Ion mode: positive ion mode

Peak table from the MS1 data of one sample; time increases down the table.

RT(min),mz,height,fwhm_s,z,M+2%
3.61,832.419,3.9e3,3,-,-
3.61,998.898,3.0e3,3,-,-
3.61,832.083,7.0e3,3,-,-
3.61,998.305,5.7e3,3,-,-
3.61,998.700,5.0e3,3,-,-
3.61,998.098,3.7e3,2,-,-
3.62,562.358,8.1e3,3,-,-
3.62,825.451,4.9e3,3,-,-
3.62,831.916,3.6e3,2,3,-
3.62,149.058,1.4e4,2,-,-
3.62,236.168,5.1e3,4,-,-
3.62,295.049,5.1e3,2,-,-
3.62,217.104,4.6e3,2,-,-
3.62,199.130,4.2e3,1,-,-
3.62,720.728,4.0e3,3,-,-
3.62,687.432,3.6e3,2,-,-
3.63,558.365,1.1e4,4,1,-
3.63,702.443,8.9e3,4,-,-
3.63,758.409,3.9e3,4,-,-
3.63,522.341,3.9e3,4,-,-
3.63,540.352,3.3e3,4,-,-
3.63,732.452,1.7e4,3,1,-
3.63,646.323,9.3e3,3,2,-
3.64,646.576,1.4e4,3,2,-
3.64,574.357,8.5e3,2,1,-
3.64,861.757,5.6e3,2,3,-
3.64,861.424,4.7e3,3,3,-
3.64,709.442,2.6e3,2,-,-
3.64,787.598,2.6e3,3,-,-
3.64,233.202,1.2e4,3,1,-
3.64,257.975,5.4e3,5,-,-
3.64,754.433,2.6e3,2,-,-
3.65,282.903,3.4e3,6,-,-
3.65,768.583,2.9e3,3,-,-
3.65,768.425,2.9e3,2,-,-
3.65,921.901,2.8e3,2,-,-
3.66,257.979,5.5e3,3,-,-
3.66,922.108,2.8e3,4,-,-
3.66,331.203,2.8e3,2,-,-
3.66,218.151,4.0e3,14,-,-
